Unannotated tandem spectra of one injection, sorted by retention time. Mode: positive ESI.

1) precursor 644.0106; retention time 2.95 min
185.030 2;
204.974 2;
229.955 3;
245.938 3;
247.927 3;
249.051 4;
250.933 2;
250.976 3;
268.870 3;
270.004 2;
293.252 2;
333.953 5;
337.104 6;
377.878 3;
405.455 3;
434.928 3;
455.999 2;
457.975 7;
458.362 4;
466.684 4;
479.987 3;
496.509 2;
497.855 2;
517.428 3;
519.006 2;
519.992 2;
540.028 2;
562.001 3;
569.737 4;
601.943 5;
602.025 17;
619.971 3;
640.998 22;
641.496 6;
642.014 5;
644.011 100

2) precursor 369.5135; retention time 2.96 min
175.153 36;
183.949 39;
228.913 35;
229.921 36;
242.947 36;
245.932 36;
247.919 34;
250.294 42;
254.928 65;
269.962 53;
271.930 73;
277.149 41;
287.105 45;
288.986 38;
297.997 38;
308.997 35;
337.997 35;
338.654 36;
347.973 42;
348.748 38;
352.141 38;
353.949 70;
358.001 64;
360.013 100;
367.224 35

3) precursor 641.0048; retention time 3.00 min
82.946 27;
141.099 23;
161.945 19;
182.966 19;
192.920 27;
245.946 17;
251.019 25;
274.932 27;
275.078 29;
302.901 16;
319.042 23;
336.873 25;
353.953 21;
360.044 20;
393.974 33;
397.863 24;
453.000 19;
457.942 17;
459.761 20;
469.874 16;
479.993 21;
494.074 20;
497.017 28;
516.955 21;
518.000 18;
518.852 19;
542.027 17;
558.927 18;
571.959 17;
602.016 100;
603.024 20;
604.032 17;
622.035 50;
635.983 17;
636.036 24;
641.004 84

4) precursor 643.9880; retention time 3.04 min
162.917 9;
201.040 9;
203.962 9;
209.086 11;
232.920 9;
244.933 14;
248.912 12;
262.931 10;
264.892 16;
268.925 10;
274.936 10;
285.074 8;
307.951 15;
309.943 11;
331.946 8;
344.048 14;
361.880 9;
376.924 12;
386.785 10;
393.926 9;
409.164 10;
422.821 10;
506.921 9;
517.999 9;
540.011 15;
544.802 10;
562.014 10;
593.231 10;
597.012 13;
602.019 35;
603.043 11;
606.607 16;
640.958 20;
641.007 100;
641.381 9;
641.518 18

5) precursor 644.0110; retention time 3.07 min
167.019 2;
185.950 2;
236.125 2;
245.987 1;
248.869 2;
248.979 2;
254.917 1;
255.004 1;
336.915 2;
336.953 1;
405.906 2;
415.966 2;
448.866 2;
486.537 1;
488.182 2;
488.828 2;
511.212 2;
517.994 2;
518.018 2;
520.038 1;
523.005 3;
538.003 2;
541.593 2;
541.962 2;
562.003 2;
574.833 1;
577.810 2;
582.011 3;
591.523 2;
593.429 2;
602.023 11;
603.017 3;
603.235 2;
641.006 9;
641.509 11;
644.009 100

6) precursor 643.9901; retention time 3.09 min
210.913 44;
234.933 48;
260.999 35;
268.977 39;
280.059 57;
301.955 41;
316.023 37;
322.869 39;
329.162 39;
334.277 37;
376.955 41;
393.327 63;
414.865 52;
415.966 41;
417.910 41;
421.830 63;
425.989 37;
450.339 37;
470.930 54;
478.003 50;
482.842 43;
486.974 57;
517.523 74;
552.900 41;
569.568 37;
595.531 57;
597.025 37;
601.323 43;
602.013 100;
604.719 57;
615.990 41;
617.973 37;
633.607 57;
641.010 63;
641.501 59;
641.996 48

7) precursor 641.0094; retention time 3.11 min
161.092 14;
184.968 17;
186.964 19;
196.902 12;
229.954 13;
234.937 17;
257.980 19;
269.939 12;
285.939 14;
296.909 14;
296.956 15;
297.963 14;
298.942 15;
314.971 18;
333.978 15;
339.212 18;
346.924 14;
348.968 12;
375.973 20;
394.961 15;
407.048 14;
414.986 23;
454.722 14;
465.044 18;
480.944 15;
493.943 12;
582.434 12;
593.937 14;
599.912 15;
602.014 55;
603.032 17;
604.009 12;
607.934 17;
622.027 13;
635.597 13;
641.005 100

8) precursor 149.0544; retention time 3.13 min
95.042 21;
97.994 24;
98.017 23;
105.003 26;
105.035 100;
121.062 29;
122.022 39;
131.018 43;
133.037 29;
143.014 23

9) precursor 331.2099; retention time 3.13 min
103.136 4;
123.007 5;
135.117 3;
140.994 3;
149.024 4;
149.058 41;
150.065 3;
168.866 3;
187.027 2;
192.884 3;
204.002 5;
217.114 3;
225.048 3;
227.061 2;
263.036 4;
274.953 3;
277.126 3;
308.890 4;
315.163 2;
329.190 18;
331.209 100

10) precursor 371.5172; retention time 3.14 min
160.990 53;
164.009 47;
184.984 43;
225.928 57;
241.191 48;
247.115 42;
247.929 50;
271.936 88;
276.963 48;
277.992 72;
287.948 47;
288.931 38;
289.050 42;
297.998 52;
313.940 37;
338.736 45;
338.937 45;
341.016 50;
349.007 100;
351.010 38;
354.961 38;
356.010 53;
358.007 38;
369.124 38

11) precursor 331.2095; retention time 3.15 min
105.032 4;
149.026 2;
149.060 40;
150.059 1;
173.012 2;
176.937 2;
180.039 2;
188.981 2;
189.125 2;
204.998 2;
221.053 2;
225.040 2;
233.022 3;
241.026 2;
246.979 2;
251.043 2;
270.177 3;
275.159 2;
279.940 2;
288.931 2;
296.906 3;
301.105 1;
303.120 4;
312.226 3;
312.379 2;
329.196 9;
331.210 100

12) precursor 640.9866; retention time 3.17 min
140.980 17;
157.010 22;
210.919 18;
226.987 19;
246.973 29;
269.935 18;
275.158 17;
279.021 17;
291.878 17;
301.110 16;
303.846 26;
307.985 16;
312.872 16;
319.782 15;
337.893 19;
351.963 22;
360.059 31;
360.264 16;
364.941 22;
391.033 16;
424.841 23;
472.378 15;
498.012 18;
500.012 24;
517.997 27;
522.010 30;
529.582 21;
534.806 15;
570.794 18;
581.309 30;
582.017 36;
590.394 22;
602.020 100;
603.016 36;
623.976 24;
637.981 18

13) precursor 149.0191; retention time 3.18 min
78.997 43;
85.053 43;
105.032 87;
118.033 37;
131.080 37;
136.098 48;
149.021 100

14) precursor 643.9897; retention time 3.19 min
312.894 13;
339.204 18;
348.651 11;
365.134 10;
371.199 14;
392.085 10;
393.969 13;
411.442 10;
432.925 16;
435.903 12;
448.811 10;
459.947 18;
498.707 14;
498.924 11;
512.970 11;
515.458 16;
518.028 10;
522.000 12;
523.453 12;
526.739 13;
538.021 14;
562.018 17;
564.463 11;
569.878 11;
578.958 10;
582.008 11;
586.903 13;
602.014 59;
603.043 10;
620.999 10;
634.897 11;
638.458 10;
638.982 17;
640.680 16;
641.009 100;
641.515 50

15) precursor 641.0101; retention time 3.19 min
87.992 11;
167.080 9;
245.932 9;
247.809 9;
248.975 10;
263.967 9;
276.838 11;
276.989 11;
290.923 9;
311.779 13;
312.881 14;
320.881 12;
323.927 10;
332.941 12;
348.937 8;
364.897 10;
380.794 11;
394.956 8;
401.850 8;
404.746 8;
437.362 12;
440.030 16;
447.904 10;
458.990 9;
513.047 9;
519.984 9;
521.992 9;
543.005 13;
552.445 9;
582.007 10;
601.938 9;
602.018 85;
602.965 16;
622.034 17;
637.967 10;
641.004 100

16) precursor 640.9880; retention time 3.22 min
183.064 13;
212.912 11;
214.925 15;
217.068 20;
245.951 11;
271.083 11;
321.107 11;
321.950 17;
327.694 14;
332.000 12;
337.116 12;
352.058 12;
359.052 15;
407.832 17;
411.983 11;
416.069 16;
430.872 15;
454.994 11;
458.957 11;
463.026 12;
470.057 12;
472.546 14;
477.996 21;
481.144 16;
500.654 16;
538.891 12;
564.526 13;
581.983 11;
585.043 14;
596.064 15;
601.973 16;
602.021 100;
603.018 13;
617.964 14;
635.940 18;
639.473 12

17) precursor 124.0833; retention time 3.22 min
113.036 8;
124.087 100

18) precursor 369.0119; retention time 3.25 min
131.149 47;
163.049 67;
216.194 50;
233.009 48;
243.938 72;
247.928 66;
250.935 40;
263.038 47;
278.973 48;
283.872 45;
285.000 50;
285.098 59;
296.996 41;
303.119 48;
304.962 45;
313.105 59;
316.338 41;
318.989 41;
319.714 45;
323.777 50;
328.919 57;
328.995 38;
339.730 43;
344.164 40;
348.001 43;
349.007 79;
349.187 55;
350.009 41;
353.762 55;
358.007 47;
360.007 100;
365.975 50

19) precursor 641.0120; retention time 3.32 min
190.049 38;
195.097 46;
237.112 38;
246.938 35;
248.940 31;
290.929 34;
301.114 28;
303.732 46;
311.093 34;
320.880 35;
330.996 32;
333.079 28;
387.059 34;
398.961 37;
411.900 28;
413.974 44;
414.829 32;
437.970 28;
456.127 32;
458.083 44;
474.783 31;
497.970 28;
498.579 29;
509.957 44;
515.002 37;
525.428 51;
540.009 28;
541.057 47;
542.015 29;
562.944 34;
576.943 31;
582.015 28;
602.029 100;
622.019 49;
637.350 28;
639.100 28

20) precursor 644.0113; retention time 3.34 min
173.075 4;
204.972 3;
245.936 3;
255.136 3;
256.983 3;
261.898 3;
263.175 3;
282.919 2;
296.942 5;
317.873 3;
340.878 2;
414.990 3;
421.299 4;
450.887 3;
475.074 3;
493.578 3;
501.979 3;
519.769 3;
520.004 4;
540.030 3;
570.026 3;
582.536 3;
595.293 3;
596.948 3;
600.959 3;
601.977 3;
602.022 23;
602.980 3;
603.021 3;
603.092 3;
610.788 3;
618.868 4;
622.030 3;
637.965 3;
641.008 21;
644.015 100

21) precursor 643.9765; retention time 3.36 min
115.983 7;
167.121 8;
173.020 9;
205.016 9;
253.017 7;
291.949 12;
303.895 8;
331.010 10;
337.123 14;
340.227 8;
389.098 8;
402.997 11;
414.976 12;
418.868 7;
436.032 8;
437.970 8;
454.671 7;
457.958 17;
506.377 9;
509.596 10;
541.160 12;
560.931 8;
566.457 10;
571.944 11;
579.886 12;
581.921 8;
582.494 12;
595.973 8;
601.983 8;
602.038 29;
612.484 8;
621.974 9;
622.018 11;
641.005 100;
641.515 30;
641.986 16

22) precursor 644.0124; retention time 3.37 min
138.062 2;
160.956 2;
190.954 2;
252.946 2;
271.007 2;
281.082 2;
291.008 2;
337.039 2;
347.864 2;
385.020 2;
407.002 2;
441.501 3;
444.913 2;
464.867 2;
473.024 3;
477.976 2;
494.916 2;
501.990 2;
505.078 2;
515.048 2;
525.191 2;
532.071 2;
539.984 2;
560.027 2;
561.986 3;
565.927 2;
582.041 2;
589.460 2;
597.068 2;
602.018 14;
603.016 3;
628.255 2;
637.965 2;
641.002 17;
641.509 2;
644.013 100

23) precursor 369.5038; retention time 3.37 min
82.939 42;
137.100 33;
138.985 68;
211.897 42;
222.996 35;
245.930 42;
266.927 33;
276.978 35;
284.815 32;
285.010 35;
287.698 35;
297.995 42;
301.204 33;
307.989 38;
309.005 38;
313.934 45;
325.031 71;
330.004 52;
340.073 56;
348.004 74;
348.415 56;
349.012 35;
355.943 44;
358.007 79;
360.012 100

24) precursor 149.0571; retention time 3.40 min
104.009 7;
105.033 13;
119.018 11;
122.008 6;
149.059 100

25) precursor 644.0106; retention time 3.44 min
140.991 2;
210.938 2;
212.913 2;
219.967 2;
241.030 2;
241.940 2;
246.920 2;
272.933 2;
313.155 4;
316.854 2;
321.080 2;
334.940 3;
351.964 2;
404.451 2;
408.868 2;
430.764 2;
450.807 2;
473.051 2;
497.537 2;
502.902 2;
502.953 2;
512.954 3;
514.765 3;
515.948 2;
520.055 2;
550.872 2;
556.083 2;
562.570 3;
582.008 2;
602.026 4;
622.023 3;
623.062 2;
640.999 22;
641.262 2;
641.509 5;
644.009 100

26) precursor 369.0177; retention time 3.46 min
129.941 44;
130.882 42;
145.063 58;
161.131 56;
165.002 42;
203.092 48;
244.924 50;
247.937 80;
252.936 42;
257.967 46;
278.933 54;
290.927 44;
294.957 60;
316.055 70;
319.739 64;
329.706 46;
331.921 58;
334.998 68;
338.702 80;
339.003 42;
348.001 50;
353.740 56;
357.016 92;
358.169 54;
360.010 100;
365.023 58;
367.086 46;
369.017 52

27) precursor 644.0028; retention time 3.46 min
185.900 5;
196.978 5;
228.925 4;
258.992 4;
271.927 3;
288.913 3;
306.826 3;
320.870 4;
322.834 4;
329.949 3;
358.100 4;
389.001 4;
400.931 5;
401.467 4;
413.329 4;
426.030 4;
437.981 5;
453.950 5;
467.927 4;
472.052 4;
473.671 4;
517.989 3;
519.022 4;
526.961 5;
547.948 4;
560.941 3;
575.670 6;
602.018 28;
622.018 5;
640.995 15;
641.214 3;
641.351 5;
641.502 7;
641.708 5;
642.073 4;
644.011 100

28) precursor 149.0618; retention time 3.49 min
105.033 38;
122.019 7;
128.021 9;
140.954 6;
144.982 7;
149.059 100

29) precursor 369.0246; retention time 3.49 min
82.945 28;
109.064 33;
147.116 33;
170.017 28;
197.075 31;
200.980 27;
212.917 50;
216.933 49;
237.984 26;
247.940 33;
268.131 37;
308.698 34;
311.955 44;
316.958 23;
319.000 31;
329.016 49;
329.925 49;
338.416 46;
339.037 42;
339.720 36;
340.933 24;
341.699 24;
349.001 100;
355.010 26;
358.004 44;
358.951 23;
360.251 40

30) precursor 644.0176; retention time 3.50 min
167.040 2;
171.013 3;
183.956 3;
202.978 2;
225.028 2;
231.946 3;
254.883 2;
285.021 2;
294.933 3;
296.932 2;
311.934 2;
339.259 4;
386.993 2;
407.962 2;
435.974 3;
439.371 3;
457.535 3;
457.989 3;
463.183 2;
480.807 3;
494.458 2;
506.979 2;
560.960 3;
570.183 3;
582.023 7;
590.337 3;
601.968 3;
602.024 11;
602.941 3;
603.035 2;
619.960 2;
641.002 23;
641.514 9;
642.015 6;
642.129 2;
644.010 100

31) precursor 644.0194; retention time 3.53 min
89.059 3;
149.056 2;
233.078 2;
243.046 2;
243.930 2;
244.927 2;
290.895 2;
294.983 2;
297.995 3;
303.931 2;
331.010 2;
373.946 2;
375.224 2;
398.898 2;
415.972 2;
453.028 2;
477.999 2;
490.837 2;
508.482 2;
511.928 1;
514.666 2;
517.528 2;
522.030 2;
525.057 2;
539.984 2;
542.002 2;
545.974 1;
560.667 2;
582.016 2;
602.024 11;
622.020 2;
641.014 14;
641.345 4;
641.492 4;
642.004 2;
644.011 100

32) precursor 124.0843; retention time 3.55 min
83.059 9;
84.044 7;
84.958 6;
97.065 7;
99.951 7;
106.029 5;
124.087 100

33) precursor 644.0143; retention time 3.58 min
142.952 2;
212.914 2;
236.971 2;
268.933 2;
275.008 3;
275.223 3;
290.929 3;
311.947 4;
314.960 2;
322.049 3;
325.880 3;
336.955 2;
359.038 2;
398.945 2;
413.978 3;
433.976 2;
434.071 2;
447.984 2;
460.933 2;
484.854 2;
496.976 2;
518.271 3;
551.043 2;
582.018 3;
600.344 2;
601.870 2;
602.017 12;
602.995 2;
603.156 3;
603.940 2;
604.039 3;
605.977 2;
616.995 3;
641.007 19;
641.582 3;
644.013 100

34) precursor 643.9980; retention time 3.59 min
80.944 22;
175.931 23;
197.033 22;
231.009 21;
249.079 17;
292.896 17;
296.202 19;
298.107 18;
319.328 18;
324.938 20;
332.951 23;
345.051 27;
391.929 20;
440.854 18;
457.997 24;
477.992 26;
495.003 22;
496.734 27;
521.979 20;
534.921 19;
544.150 27;
562.020 18;
579.912 20;
581.876 25;
582.011 33;
587.262 19;
601.905 22;
602.027 67;
603.037 29;
603.996 28;
611.223 18;
617.953 21;
637.935 19;
640.995 100;
641.348 39;
641.510 59

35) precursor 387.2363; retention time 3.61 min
123.038 9;
127.008 6;
140.067 12;
149.060 6;
165.994 6;
184.062 8;
184.078 9;
185.040 7;
249.063 6;
257.083 13;
259.030 6;
272.971 11;
281.936 13;
300.847 8;
301.077 13;
305.174 8;
308.938 8;
320.927 8;
322.673 12;
327.133 6;
328.071 7;
331.959 6;
339.222 8;
342.671 10;
343.019 7;
355.122 7;
366.000 9;
369.016 6;
385.223 20;
385.275 5;
385.342 6;
387.234 100

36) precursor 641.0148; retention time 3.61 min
178.052 28;
203.015 22;
204.970 19;
220.048 23;
243.944 24;
249.971 23;
268.983 29;
273.975 27;
287.064 25;
287.952 32;
302.086 23;
310.941 20;
311.948 21;
319.207 40;
320.899 21;
346.878 20;
359.051 27;
367.085 20;
399.035 31;
432.789 19;
433.114 23;
435.885 24;
435.975 20;
436.963 19;
464.865 21;
501.988 20;
515.583 22;
522.578 23;
525.453 25;
548.842 27;
554.045 22;
562.024 32;
602.026 100;
603.017 20;
604.025 22;
637.986 32

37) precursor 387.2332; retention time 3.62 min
80.947 6;
123.084 7;
149.059 6;
179.040 5;
205.037 6;
212.954 6;
273.252 6;
275.905 8;
283.002 6;
294.081 11;
298.978 5;
300.947 5;
308.141 5;
315.964 8;
328.232 8;
329.843 7;
343.096 6;
347.011 7;
351.876 6;
352.852 6;
369.224 5;
375.925 5;
376.990 7;
378.977 6;
387.236 100

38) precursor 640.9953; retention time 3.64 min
165.026 20;
172.942 23;
175.025 14;
185.130 15;
191.022 14;
247.930 24;
264.892 17;
280.994 22;
290.927 16;
293.921 17;
308.973 16;
316.935 21;
331.085 19;
337.206 21;
424.508 15;
427.967 28;
435.003 19;
455.734 13;
494.228 31;
501.997 17;
516.959 13;
520.002 15;
523.240 17;
556.386 36;
576.983 22;
594.978 17;
601.933 22;
602.015 80;
622.024 13;
626.205 18;
640.997 100

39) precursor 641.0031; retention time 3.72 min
158.078 29;
168.956 27;
176.888 32;
185.954 36;
208.927 29;
243.051 33;
250.919 41;
266.982 33;
270.114 29;
306.984 47;
310.906 53;
310.990 30;
325.112 61;
347.088 30;
352.019 30;
367.134 30;
406.049 27;
407.054 36;
408.965 29;
418.982 32;
439.170 29;
455.979 35;
468.436 55;
474.959 62;
496.318 30;
519.815 27;
541.010 42;
543.972 42;
547.493 45;
573.013 27;
573.961 38;
595.018 32;
602.021 95;
606.025 36;
639.384 42;
641.003 100

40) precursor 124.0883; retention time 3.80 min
81.070 4;
83.061 11;
84.048 13;
124.086 100

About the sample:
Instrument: impact
Preparation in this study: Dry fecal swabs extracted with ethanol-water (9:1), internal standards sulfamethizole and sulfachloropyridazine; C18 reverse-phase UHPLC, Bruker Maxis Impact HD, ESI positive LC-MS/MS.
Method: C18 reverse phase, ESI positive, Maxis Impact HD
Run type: standard
Project: Malawi Legume Study
